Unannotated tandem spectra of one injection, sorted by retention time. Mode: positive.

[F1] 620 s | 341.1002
112.109 / 38, 112.143 / 7, 115.054 / 15, 122.137 / 7, 136.052 / 35, 136.106 / 8, 140.067 / 5, 152.894 / 35, 167.021 / 6, 178.091 / 22, 202.915 / 100, 220.917 / 5, 222.921 / 20, 290.161 / 33

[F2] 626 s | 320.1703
100.048 / 100, 101.047 / 11, 112.967 / 17, 118.922 / 18, 140.952 / 17, 140.994 / 6, 141.915 / 22, 146.085 / 8, 152.908 / 7, 184.890 / 20, 200.913 / 21, 202.909 / 35, 216.106 / 6, 301.791 / 16

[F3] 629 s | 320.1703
100.049 / 100, 101.045 / 24, 110.055 / 18, 118.921 / 44, 130.881 / 27, 159.898 / 13, 160.940 / 16, 172.060 / 29, 195.099 / 18, 202.908 / 46, 212.859 / 28, 214.854 / 16, 216.844 / 15, 220.916 / 23

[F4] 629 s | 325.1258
121.097 / 27, 128.875 / 13, 130.072 / 39, 132.092 / 15, 132.884 / 15, 135.890 / 44, 152.894 / 17, 154.906 / 29, 172.882 / 20, 177.045 / 15, 187.825 / 27, 202.901 / 100, 220.932 / 24, 268.839 / 15

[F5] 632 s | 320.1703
100.046 / 63, 107.034 / 29, 112.901 / 58, 119.084 / 42, 127.038 / 18, 144.911 / 28, 151.897 / 23, 159.902 / 27, 164.831 / 15, 171.114 / 18, 172.090 / 20, 184.893 / 32, 202.907 / 100, 220.924 / 13

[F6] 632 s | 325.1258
111.092 / 15, 122.964 / 7, 134.831 / 9, 136.095 / 5, 136.996 / 13, 140.937 / 50, 147.061 / 9, 173.052 / 21, 194.874 / 34, 202.908 / 100, 220.871 / 21, 221.743 / 20, 228.881 / 8, 244.869 / 23

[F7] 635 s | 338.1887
101.049 / 18, 105.951 / 39, 111.048 / 18, 112.108 / 21, 113.959 / 65, 123.979 / 17, 151.075 / 24, 166.000 / 58, 174.867 / 47, 202.910 / 100, 220.923 / 26, 232.869 / 44, 264.898 / 34, 282.887 / 34

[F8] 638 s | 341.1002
112.903 / 11, 144.932 / 16, 184.891 / 45, 186.921 / 32, 187.868 / 12, 192.877 / 17, 200.928 / 24, 202.903 / 100, 203.022 / 15, 206.969 / 9, 220.873 / 21, 224.909 / 41, 324.184 / 29, 324.239 / 9

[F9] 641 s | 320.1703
100.046 / 81, 101.065 / 17, 109.024 / 36, 126.922 / 15, 139.060 / 23, 174.928 / 18, 184.915 / 57, 188.896 / 27, 198.885 / 17, 202.909 / 69, 214.863 / 32, 215.870 / 50, 220.920 / 100, 231.030 / 68

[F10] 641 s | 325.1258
109.071 / 14, 111.078 / 14, 128.960 / 39, 135.098 / 38, 140.920 / 15, 146.089 / 14, 160.908 / 53, 162.929 / 35, 168.991 / 25, 176.868 / 26, 202.912 / 18, 220.915 / 100, 231.018 / 19, 232.907 / 21

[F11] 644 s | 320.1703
100.045 / 100, 104.937 / 16, 111.043 / 13, 125.063 / 13, 138.916 / 10, 140.946 / 13, 159.925 / 8, 184.899 / 30, 186.915 / 7, 202.906 / 62, 211.868 / 10, 220.921 / 10, 229.041 / 15, 286.815 / 11

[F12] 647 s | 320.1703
100.048 / 100, 101.943 / 15, 107.900 / 15, 109.100 / 10, 116.057 / 10, 118.917 / 12, 120.988 / 8, 125.058 / 15, 132.883 / 13, 140.927 / 11, 179.041 / 7, 182.906 / 6, 202.906 / 49, 256.823 / 15

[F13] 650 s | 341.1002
108.997 / 39, 122.908 / 10, 146.933 / 8, 163.035 / 9, 180.861 / 33, 181.118 / 20, 184.897 / 35, 194.883 / 14, 202.903 / 100, 204.899 / 44, 219.886 / 31, 220.916 / 36, 222.919 / 23, 229.870 / 30

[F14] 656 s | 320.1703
100.053 / 27, 123.947 / 23, 125.054 / 27, 134.892 / 26, 152.905 / 30, 153.901 / 17, 184.894 / 24, 199.871 / 20, 200.920 / 63, 202.906 / 100, 210.894 / 19, 213.868 / 39, 214.858 / 27, 220.916 / 22

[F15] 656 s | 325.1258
118.861 / 21, 118.926 / 12, 133.921 / 5, 135.043 / 22, 160.911 / 36, 160.972 / 4, 184.992 / 4, 198.911 / 4, 202.906 / 100, 205.022 / 12, 212.915 / 7, 220.920 / 23, 240.880 / 5, 252.903 / 10

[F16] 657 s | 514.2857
100.043 / 100, 112.090 / 12, 155.072 / 12, 157.109 / 30, 171.103 / 46, 185.049 / 54, 188.075 / 49, 214.148 / 23, 307.042 / 32, 308.289 / 31, 354.803 / 22, 382.823 / 11, 406.249 / 19, 456.299 / 24

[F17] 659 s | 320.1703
100.046 / 100, 101.053 / 46, 118.082 / 26, 118.917 / 10, 126.065 / 12, 128.996 / 16, 140.970 / 26, 159.894 / 12, 160.907 / 15, 184.908 / 19, 196.862 / 15, 202.910 / 40, 212.860 / 38, 220.918 / 21

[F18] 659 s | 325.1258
107.082 / 14, 116.917 / 22, 136.924 / 11, 152.905 / 13, 155.875 / 27, 178.941 / 29, 184.889 / 10, 186.896 / 7, 194.879 / 7, 200.920 / 15, 202.908 / 100, 216.864 / 16, 220.918 / 96, 262.882 / 8

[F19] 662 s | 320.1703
100.046 / 63, 118.920 / 46, 125.059 / 25, 141.887 / 22, 148.876 / 16, 148.910 / 37, 150.130 / 25, 156.924 / 13, 172.863 / 35, 186.029 / 49, 202.908 / 35, 202.999 / 10, 203.245 / 19, 224.914 / 100

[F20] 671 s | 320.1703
100.048 / 100, 101.051 / 18, 113.063 / 19, 125.055 / 30, 130.883 / 19, 144.915 / 23, 177.055 / 20, 183.042 / 17, 184.914 / 31, 189.059 / 47, 196.105 / 14, 200.066 / 10, 202.907 / 57, 222.857 / 25

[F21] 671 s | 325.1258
102.993 / 12, 136.917 / 32, 144.019 / 16, 160.917 / 13, 180.865 / 10, 186.913 / 23, 192.874 / 12, 197.070 / 17, 202.912 / 100, 210.846 / 6, 220.048 / 11, 220.880 / 10, 220.923 / 24, 265.111 / 24

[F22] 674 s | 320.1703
100.047 / 100, 107.080 / 16, 122.947 / 19, 122.975 / 8, 128.005 / 5, 148.039 / 12, 157.129 / 6, 162.925 / 6, 168.898 / 5, 182.906 / 39, 186.901 / 12, 200.916 / 10, 202.906 / 42, 210.892 / 28

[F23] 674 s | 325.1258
111.041 / 44, 112.989 / 32, 114.949 / 38, 122.935 / 30, 134.877 / 8, 136.925 / 13, 139.916 / 40, 140.952 / 24, 152.070 / 15, 200.919 / 23, 202.905 / 100, 204.910 / 14, 220.915 / 58, 246.888 / 9

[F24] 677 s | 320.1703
100.053 / 87, 101.047 / 43, 107.081 / 44, 112.106 / 24, 113.058 / 35, 125.060 / 44, 130.941 / 28, 156.895 / 17, 184.892 / 22, 202.901 / 53, 218.094 / 35, 220.916 / 100, 224.997 / 19, 244.884 / 32

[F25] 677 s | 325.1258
106.967 / 19, 118.916 / 26, 125.897 / 17, 143.087 / 26, 158.917 / 16, 170.861 / 41, 174.882 / 47, 174.930 / 11, 202.904 / 68, 220.921 / 100, 232.903 / 45, 246.877 / 22, 264.889 / 13, 269.792 / 74

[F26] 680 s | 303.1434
100.952 / 31, 101.975 / 38, 104.937 / 42, 110.956 / 36, 121.058 / 100, 126.914 / 34, 128.058 / 56, 132.076 / 24, 139.962 / 59, 140.945 / 26, 160.938 / 15, 167.004 / 15, 202.912 / 26, 229.058 / 15

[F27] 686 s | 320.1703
100.047 / 100, 100.992 / 14, 113.928 / 22, 122.941 / 13, 125.062 / 9, 129.905 / 23, 132.894 / 12, 137.070 / 8, 139.032 / 13, 148.979 / 32, 159.892 / 5, 202.902 / 53, 211.873 / 5, 292.708 / 5

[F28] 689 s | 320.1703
100.047 / 100, 105.032 / 6, 114.980 / 13, 125.059 / 11, 134.906 / 6, 148.908 / 18, 156.889 / 11, 157.950 / 14, 159.895 / 46, 171.046 / 17, 172.943 / 13, 184.901 / 23, 202.909 / 28, 220.912 / 15

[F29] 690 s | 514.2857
100.043 / 100, 117.058 / 85, 127.044 / 42, 171.084 / 9, 181.103 / 36, 182.137 / 14, 205.095 / 12, 206.135 / 40, 222.920 / 11, 268.147 / 27, 268.198 / 9, 289.879 / 10, 402.887 / 18, 502.550 / 10

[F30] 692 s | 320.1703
100.045 / 100, 101.060 / 14, 104.940 / 43, 125.060 / 72, 142.938 / 18, 154.902 / 15, 184.899 / 51, 198.891 / 9, 202.907 / 24, 204.910 / 34, 213.881 / 19, 215.856 / 24, 227.027 / 15, 232.838 / 23

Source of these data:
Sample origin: Homo sapiens
Acquired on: 6530 QTOF
Sample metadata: time: 3 h
Study: sildenafil human invitro metabolites as time
Tags: sildenafil, metabolism
Repository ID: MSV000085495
